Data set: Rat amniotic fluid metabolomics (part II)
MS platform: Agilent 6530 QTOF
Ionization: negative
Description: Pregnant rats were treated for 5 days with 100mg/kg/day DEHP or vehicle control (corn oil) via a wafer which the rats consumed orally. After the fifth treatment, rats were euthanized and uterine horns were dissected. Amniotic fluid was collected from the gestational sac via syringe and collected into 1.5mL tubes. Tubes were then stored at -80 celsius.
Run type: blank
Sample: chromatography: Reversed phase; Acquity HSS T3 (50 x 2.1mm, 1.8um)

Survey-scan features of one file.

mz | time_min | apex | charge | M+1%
519.405 | 22.91 | 2.9e4 | 1 | 40
589.448 | 22.91 | 2.0e4 | 1 | 39
339.208 | 22.91 | 1.8e4 | 1 | 20
521.420 | 22.91 | 1.8e4 | 1 | 35
883.709 | 22.91 | 1.5e4 | 1 | 61
690.453 | 22.91 | 1.4e4 | - | -
471.346 | 22.91 | 1.4e4 | 1 | 29
438.140 | 22.91 | 1.3e4 | 1 | 31
662.422 | 22.91 | 1.2e4 | 1 | 65
653.473 | 22.91 | 1.2e4 | 1 | 39
454.203 | 22.91 | 1.1e4 | 1 | 37
130.944 | 22.92 | 2.3e5 | - | -
449.363 | 22.92 | 3.9e4 | - | -
473.363 | 22.92 | 2.7e4 | 1 | 34
567.462 | 22.92 | 2.2e4 | 1 | 37
101.934 | 22.93 | 1.9e4 | - | -
331.265 | 22.94 | 3.8e4 | 1 | 25
493.390 | 22.97 | 3.6e4 | 1 | 30
575.467 | 22.98 | 1.7e4 | 1 | 36
450.367 | 22.98 | 1.1e4 | - | -
269.249 | 22.99 | 3.3e4 | 1 | 20
425.364 | 23.01 | 5.8e4 | 1 | 28
307.264 | 23.01 | 4.4e4 | 1 | 23
593.480 | 23.03 | 2.9e5 | 1 | 38
615.462 | 23.03 | 3.1e4 | 1 | 37
693.405 | 23.03 | 2.7e4 | 1 | 49
397.368 | 23.04 | 1.1e4 | 1 | 30
295.264 | 23.07 | 1.4e4 | 1 | 20
521.421 | 23.09 | 1.5e4 | 1 | 35
475.379 | 23.10 | 1.2e4 | 1 | 38
495.406 | 23.11 | 4.8e4 | 1 | 34
451.379 | 23.12 | 1.2e4 | 1 | 32
595.495 | 23.13 | 1.9e5 | 1 | 38
695.419 | 23.13 | 2.1e4 | 1 | 48
617.476 | 23.14 | 2.2e4 | 1 | 41
501.396 | 23.14 | 1.5e4 | 1 | 37
283.265 | 23.17 | 4.8e5 | 1 | 18
383.190 | 23.17 | 6.5e4 | 1 | 35
402.164 | 23.17 | 6.0e4 | 1 | 32
573.453 | 23.17 | 2.8e4 | - | -
589.518 | 23.17 | 2.0e4 | 1 | 38
319.241 | 23.17 | 2.0e4 | 1 | 20
351.252 | 23.18 | 3.4e4 | 1 | 23
651.479 | 23.18 | 2.2e4 | 1 | 34
650.459 | 23.18 | 2.1e4 | - | -
329.270 | 23.18 | 2.0e4 | 1 | 19
413.219 | 23.18 | 1.1e4 | - | -
818.557 | 23.22 | 3.3e4 | 1 | 49
711.178 | 23.22 | 2.8e4 | 1 | 49
283.109 | 23.23 | 8.8e4 | 1 | 18
643.279 | 23.23 | 1.6e4 | 1 | 42
581.242 | 23.23 | 1.5e4 | 1 | 33
583.257 | 23.23 | 1.4e4 | 1 | 40
309.281 | 23.25 | 6.7e4 | 1 | 21
311.295 | 23.26 | 1.8e4 | 1 | 21
355.285 | 23.27 | 2.1e4 | 1 | 24
866.555 | 23.27 | 1.3e4 | 1 | 52
842.555 | 23.29 | 1.7e4 | 1 | 49
503.410 | 23.29 | 1.1e4 | 1 | 34
844.569 | 23.33 | 1.1e4 | - | -
717.518 | 23.34 | 1.8e4 | 1 | 46
591.398 | 23.36 | 1.1e4 | - | -
605.406 | 23.44 | 1.1e4 | 1 | 38
575.468 | 23.46 | 2.5e4 | 1 | 38
846.588 | 23.54 | 2.9e4 | 1 | 48
311.295 | 23.59 | 3.2e4 | 1 | 20
719.537 | 23.60 | 1.9e5 | 1 | 42
709.506 | 23.60 | 2.5e4 | 1 | 45
787.523 | 23.60 | 2.2e4 | 1 | 45
337.312 | 23.66 | 1.7e4 | 1 | 22
577.484 | 23.67 | 1.4e4 | 1 | 36
745.552 | 23.70 | 2.1e5 | 1 | 43
906.617 | 23.70 | 3.7e4 | 1 | 56
735.522 | 23.70 | 2.3e4 | 1 | 42
813.538 | 23.70 | 2.1e4 | 1 | 55
621.438 | 23.73 | 1.4e4 | 1 | 41
557.458 | 23.74 | 4.7e4 | 1 | 39
733.551 | 23.79 | 9.0e4 | 1 | 43
801.537 | 23.79 | 1.3e4 | 1 | 45
723.522 | 23.79 | 1.3e4 | 1 | 40
446.376 | 23.82 | 1.5e4 | 1 | 34
771.565 | 23.84 | 1.1e4 | 1 | 46
421.227 | 23.84 | 4.5e4 | 1 | 24
798.529 | 23.85 | 1.7e4 | 1 | 53
544.451 | 23.86 | 1.5e4 | 1 | 38
734.536 | 23.87 | 3.6e4 | 1 | 45
830.510 | 23.87 | 1.3e4 | 1 | 58
744.563 | 23.88 | 4.5e4 | 1 | 49
774.529 | 23.89 | 5.3e4 | 1 | 43
217.952 | 23.94 | 1.1e4 | 1 | 21
825.549 | 23.95 | 1.3e4 | - | -
174.956 | 23.96 | 1.3e4 | 1 | 8
800.545 | 23.98 | 3.8e4 | 1 | 46
570.465 | 23.98 | 1.1e4 | 1 | 36
580.494 | 23.99 | 3.0e4 | 1 | 40
737.537 | 23.99 | 2.4e4 | 1 | 43
815.552 | 23.99 | 1.9e4 | 1 | 52
659.513 | 23.99 | 1.5e4 | 1 | 43
747.568 | 24.01 | 3.7e5 | 1 | 45
824.546 | 24.05 | 5.2e4 | 1 | 49
